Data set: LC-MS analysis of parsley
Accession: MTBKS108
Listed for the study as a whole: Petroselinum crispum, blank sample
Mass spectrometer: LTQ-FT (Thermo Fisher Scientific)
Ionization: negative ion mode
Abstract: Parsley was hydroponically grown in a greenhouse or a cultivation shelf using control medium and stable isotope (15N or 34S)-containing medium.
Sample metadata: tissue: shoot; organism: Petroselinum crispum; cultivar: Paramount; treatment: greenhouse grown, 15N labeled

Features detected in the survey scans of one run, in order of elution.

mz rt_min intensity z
385.117 29.18 1.0e4 -
347.098 29.24 6.4e4 1
419.120 29.24 2.2e4 1
301.093 29.31 7.0e4 1
463.180 29.31 1.6e4 1
585.241 29.31 1.2e4 -
391.124 29.31 1.0e4 -
391.161 29.40 9.9e4 1
435.114 29.40 2.6e4 -
315.072 29.40 1.9e4 -
467.213 29.47 3.3e4 1
453.165 29.47 1.8e4 1
513.215 29.52 8.6e4 1
395.156 29.52 4.8e4 1
441.162 29.52 4.8e4 1
411.188 29.52 3.9e4 1
365.182 29.52 1.9e4 -
475.146 29.52 1.2e4 -
635.258 29.52 1.2e4 -
767.298 29.52 1.1e4 -
451.055 29.52 1.1e4 1
439.146 29.57 5.0e4 1
341.088 29.57 1.8e4 -
417.103 29.57 1.0e4 -
463.110 29.63 5.3e4 1
401.109 29.63 2.6e4 1
503.141 29.63 2.2e4 1
223.065 29.63 1.1e4 -
493.154 29.63 1.0e4 -
663.251 29.70 1.7e4 1
361.150 29.79 8.4e4 1
410.138 29.79 2.8e4 -
709.217 29.79 1.8e4 -
771.289 29.79 1.7e4 1
456.180 29.79 1.4e4 -
661.234 29.87 4.3e4 1
465.154 29.87 1.8e4 -
405.177 29.87 1.8e4 1
777.144 29.87 1.5e4 -
481.183 29.87 1.3e4 -
249.098 29.87 1.2e4 -
345.083 29.93 1.5e5 1
381.155 29.93 1.2e5 1
599.162 29.93 9.2e4 -
323.134 29.93 5.7e4 -
473.187 29.93 3.1e4 1
593.172 29.93 2.6e4 1
615.193 29.93 2.1e4 -
653.228 29.93 2.0e4 -
681.236 29.93 2.0e4 -
623.218 29.93 1.9e4 -
795.293 29.93 1.6e4 1
659.220 29.93 1.6e4 -
749.249 29.93 1.5e4 -
455.177 30.01 8.0e4 -
377.145 30.01 5.5e4 1
609.205 30.01 1.8e4 1
651.211 30.01 1.6e4 -
307.103 30.01 1.0e4 -
449.202 30.08 1.0e5 1
341.145 30.08 1.0e5 1
433.135 30.08 9.6e4 1
775.143 30.08 8.2e4 1
405.140 30.08 6.7e4 1
479.142 30.08 6.1e4 1
359.135 30.08 2.1e4 -
717.125 30.08 1.7e4 1
541.214 30.14 1.0e5 1
495.207 30.14 5.3e4 -
521.188 30.14 5.0e4 1
774.147 30.14 2.4e4 -
539.198 30.14 1.9e4 1
543.228 30.14 1.2e4 1
353.146 30.21 1.1e5 1
399.151 30.21 9.9e4 1
313.096 30.21 4.8e4 -
387.133 30.21 3.7e4 -
267.091 30.21 2.5e4 -
279.109 30.21 1.9e4 -
251.059 30.21 1.5e4 -
657.259 30.21 1.0e4 -
379.161 30.28 6.0e4 1
549.146 30.28 3.4e4 1
443.177 30.36 1.8e4 -
865.316 30.36 1.2e4 -
661.252 30.36 9.9e3 -
395.156 30.43 3.2e4 1
507.206 30.43 3.1e4 1
537.183 30.43 3.0e4 1
491.176 30.43 3.0e4 1
703.264 30.43 2.8e4 -
441.162 30.43 2.3e4 -
321.119 30.43 1.4e4 -
381.177 30.49 1.3e5 1
561.186 30.49 9.3e4 1
519.172 30.49 3.5e4 -
385.118 30.49 3.1e4 -
393.177 30.49 1.5e4 -
371.101 30.49 1.0e4 -
356.111 30.49 9.9e3 -
335.171 30.49 9.9e3 -
715.305 30.54 7.5e4 1
745.351 30.54 3.7e4 -
427.180 30.54 3.1e4 -
925.365 30.54 1.8e4 1
469.157 30.54 1.7e4 -
331.104 30.54 1.1e4 -
877.355 30.60 7.7e4 1
481.194 30.60 4.0e4 1
709.297 30.60 3.5e4 -
813.341 30.60 3.1e4 1
945.306 30.60 3.0e4 -
426.162 30.60 2.7e4 -
551.195 30.60 2.7e4 -
591.258 30.60 2.0e4 -
345.119 30.60 1.9e4 -
1091.371 30.60 1.5e4 -
497.189 30.60 1.4e4 -
493.129 30.60 1.4e4 -
451.181 30.60 1.3e4 -
685.301 30.60 1.2e4 -
673.293 30.65 1.2e5 1
445.139 30.65 1.1e5 1
719.280 30.65 5.4e4 -
809.308 30.65 4.7e4 1
381.123 30.65 3.9e4 -
727.339 30.65 3.6e4 -
763.316 30.65 3.4e4 -
825.305 30.65 2.8e4 -
873.361 30.65 2.5e4 1
845.369 30.65 2.1e4 -
905.393 30.65 1.7e4 -
687.264 30.65 1.7e4 -
541.086 30.65 1.6e4 -
467.178 30.65 1.2e4 -
875.374 30.65 1.1e4 -
913.324 30.65 1.0e4 1
705.266 30.65 9.9e3 -
583.273 30.70 8.9e4 1
831.260 30.70 7.4e4 1
355.107 30.70 6.9e4 -
399.130 30.70 5.4e4 1
787.234 30.70 4.1e4 1
827.279 30.70 1.5e4 -
511.203 30.76 6.3e4 1
389.146 30.76 4.1e4 -
465.195 30.76 2.2e4 -
461.129 30.76 1.4e4 -
445.193 30.82 1.4e5 1
495.208 30.82 1.0e5 1
377.145 30.82 7.4e4 1
895.309 30.82 6.3e4 1
371.156 30.82 6.2e4 1
683.290 30.82 3.2e4 1
311.098 30.82 2.4e4 -
805.335 30.82 2.0e4 -
435.150 30.82 1.3e4 -
815.329 30.82 1.1e4 -
463.182 30.82 1.0e4 -
337.115 30.82 9.9e3 -
309.119 30.90 1.3e5 1
741.247 30.90 1.2e5 1
927.334 30.90 8.1e4 1
811.290 30.90 1.5e4 -
529.226 30.90 1.2e4 -
161.046 30.90 1.0e4 -
783.255 30.96 1.3e5 1
747.197 30.96 1.2e5 -
219.101 30.96 1.1e5 1
1159.315 30.96 3.1e4 1
467.096 30.96 2.8e4 1
529.094 30.96 2.6e4 -
593.174 30.96 2.5e4 -
323.135 30.96 2.3e4 -
1083.345 30.96 2.1e4 -
650.230 30.96 1.7e4 -
494.115 30.96 1.7e4 -
887.339 30.96 1.6e4 -
841.293 30.96 1.6e4 1
495.113 30.96 1.5e4 -
439.206 30.96 1.3e4 -
669.168 30.96 1.1e4 -
315.072 31.02 1.1e5 1
711.234 31.02 8.1e4 1
881.292 31.02 4.1e4 1
501.219 31.02 3.8e4 1
331.067 31.02 2.0e4 -
503.198 31.02 1.9e4 -
549.268 31.09 2.1e4 -
450.171 31.09 1.1e4 -
337.151 31.17 9.0e4 1
507.208 31.17 8.9e4 1
455.180 31.17 3.5e4 1
461.203 31.17 3.5e4 -
405.177 31.17 3.3e4 1
291.109 31.17 2.5e4 -
527.234 31.17 1.6e4 -
505.159 31.17 1.2e4 -
545.208 31.17 1.0e4 -
341.091 31.22 9.1e4 -
279.109 31.22 8.8e4 1
469.191 31.22 7.8e4 1
643.281 31.22 3.7e4 1
423.187 31.22 3.6e4 -
609.277 31.22 3.2e4 -
813.344 31.22 2.3e4 1
421.044 31.22 2.2e4 -
524.207 31.22 2.0e4 -
671.261 31.22 1.0e4 -
525.219 31.30 8.4e4 -
449.167 31.30 4.9e4 -
479.211 31.30 1.8e4 -
679.244 31.36 3.2e4 -
293.124 31.36 2.5e4 -
589.213 31.36 1.5e4 -
955.369 31.36 1.3e4 -
657.297 31.36 1.1e4 -
705.264 31.42 4.3e4 1
773.345 31.42 4.2e4 1
825.341 31.42 3.7e4 1
391.124 31.48 5.4e4 1
693.260 31.48 4.6e4 1
407.156 31.48 4.5e4 1
817.242 31.48 3.7e4 1
361.150 31.48 2.3e4 -
837.304 31.48 1.7e4 -
331.105 31.48 1.3e4 -
342.095 31.48 1.2e4 -
533.151 31.53 1.4e5 1
325.093 31.53 5.8e4 1
487.146 31.53 4.7e4 1
963.296 31.53 4.0e4 1
325.151 31.53 1.5e4 -
535.166 31.53 1.3e4 -
457.193 31.58 1.3e5 1
411.188 31.58 1.0e5 1
451.218 31.58 4.6e4 -
441.163 31.58 1.9e4 -
951.296 31.64 9.8e4 1
805.239 31.64 4.8e4 1
569.210 31.64 1.6e4 -
573.119 31.64 1.5e4 -
907.270 31.64 1.2e4 -
999.360 31.64 1.1e4 -
513.188 31.71 2.7e4 -
607.188 31.71 1.2e4 -
375.093 31.78 7.0e4 1
659.183 31.78 5.0e4 1
443.178 31.78 1.6e4 -
775.323 31.78 1.3e4 -
397.173 31.78 1.3e4 -
675.253 31.78 1.2e4 -
677.268 31.78 1.1e4 -
367.161 31.85 3.0e4 -
742.243 31.85 2.2e4 -
465.104 31.85 1.8e4 -
713.211 31.85 1.2e4 -
823.307 31.92 8.4e4 1
597.203 31.92 6.0e4 1
757.317 31.92 1.2e4 -
402.086 31.99 3.9e4 1
501.125 31.99 3.1e4 1
481.134 31.99 2.7e4 1
873.284 31.99 2.4e4 1
405.140 31.99 2.4e4 1
725.248 31.99 2.4e4 1
353.114 31.99 2.1e4 -
553.212 31.99 1.7e4 -
815.348 31.99 1.6e4 -
528.162 31.99 1.3e4 -
335.135 31.99 1.2e4 -
449.202 32.06 1.0e5 1
293.124 32.06 3.1e4 -
313.093 32.06 2.7e4 -
359.098 32.06 2.5e4 -
595.188 32.06 2.5e4 -
513.216 32.06 2.3e4 1
379.161 32.12 6.5e4 1
603.161 32.12 1.4e4 -
481.193 32.12 1.2e4 -
315.072 32.19 2.5e4 -
895.233 32.25 6.0e4 1
395.156 32.25 5.6e4 1
909.248 32.25 4.3e4 1
541.214 32.25 2.9e4 1
749.178 32.25 2.4e4 -
455.178 32.25 2.1e4 -
495.206 32.25 1.9e4 -
389.145 32.25 1.7e4 -
369.138 32.25 1.3e4 -
355.089 32.25 1.2e4 -
797.271 32.25 1.2e4 -
383.193 32.31 3.0e4 1
647.220 32.31 1.7e4 1
237.054 32.31 1.2e4 -
537.146 32.31 1.0e4 -
509.188 32.37 3.8e4 -
623.177 32.37 3.8e4 1
411.188 32.37 2.5e4 1
345.083 32.37 1.7e4 -
367.160 32.42 8.2e4 1
385.154 32.42 5.5e4 -
441.161 32.42 4.3e4 -
357.119 32.42 4.1e4 1
391.124 32.42 2.8e4 1
431.159 32.42 2.6e4 -
403.124 32.42 2.6e4 1
437.130 32.42 2.1e4 -
725.217 32.42 2.0e4 -
521.187 32.42 2.0e4 1
533.152 32.42 2.0e4 1
499.203 32.42 1.7e4 -
571.202 32.42 1.2e4 -
409.172 32.46 8.3e4 1
363.166 32.46 5.8e4 1
505.157 32.46 2.3e4 -
621.171 32.46 1.3e4 -
811.289 32.46 1.1e4 -
605.211 32.53 7.4e4 1
373.114 32.53 5.4e4 1
443.213 32.53 1.6e4 -
925.319 32.53 1.5e4 -
483.172 32.53 1.4e4 -
463.216 32.53 1.2e4 -
693.221 32.53 1.2e4 1
607.181 32.53 1.1e4 -
529.123 32.59 8.1e4 1
477.198 32.59 5.6e4 1
377.145 32.59 5.4e4 1
511.112 32.59 4.3e4 1
485.132 32.59 3.5e4 1
519.136 32.59 2.2e4 1
395.195 32.59 2.0e4 -
639.215 32.59 1.9e4 -
347.171 32.59 1.9e4 -
593.210 32.59 1.6e4 -
539.197 32.59 1.5e4 1
353.114 32.59 1.3e4 -
625.272 32.59 1.0e4 -
409.120 32.65 8.9e4 1
627.156 32.65 5.2e4 1
563.126 32.65 5.0e4 1
407.156 32.65 3.0e4 -
293.124 32.65 3.0e4 1
351.130 32.65 3.0e4 1
553.212 32.65 2.3e4 -
361.151 32.65 2.0e4 -
337.151 32.65 1.7e4 -
501.218 32.72 1.9e4 -
489.164 32.72 1.1e4 1
507.208 32.79 1.1e5 1
571.180 32.79 5.3e4 1
461.201 32.79 4.3e4 -
393.125 32.79 2.2e4 1
667.239 32.79 1.3e4 -
233.103 32.79 1.2e4 -
401.125 32.79 1.1e4 -
485.185 32.85 7.0e4 1
377.182 32.85 4.5e4 1
815.317 32.85 4.2e4 1
503.142 32.85 2.2e4 1
475.111 32.89 4.1e4 1
431.121 32.89 3.5e4 -
725.251 32.89 3.4e4 -
484.189 32.89 1.4e4 -
515.232 32.89 1.2e4 -
449.167 32.96 1.3e5 1
797.345 32.96 3.1e4 1
526.225 32.96 2.8e4 -
367.162 32.96 2.3e4 -
311.099 32.96 1.5e4 -
383.102 32.96 1.5e4 -
795.330 33.02 8.9e4 1
729.284 33.02 7.6e4 -
345.156 33.02 5.5e4 1
609.147 33.02 5.3e4 1
551.192 33.02 5.2e4 1
467.157 33.02 4.4e4 -
565.134 33.02 4.3e4 -
205.028 33.02 3.1e4 -
655.200 33.02 3.1e4 1
713.284 33.02 2.4e4 -
493.155 33.02 2.3e4 -
463.183 33.02 1.7e4 -
381.132 33.02 1.7e4 -
671.149 33.02 1.6e4 -
697.294 33.02 1.3e4 -
383.193 33.02 1.2e4 -
490.078 33.02 1.1e4 -
405.177 33.08 1.3e5 1
451.183 33.08 8.0e4 1
569.209 33.08 5.2e4 1
839.319 33.08 5.0e4 1
597.202 33.08 4.3e4 1
323.135 33.08 3.6e4 -
727.233 33.08 2.6e4 -
335.135 33.08 2.0e4 -
1091.290 33.08 1.5e4 -
597.283 33.08 1.3e4 -
689.269 33.08 1.2e4 -
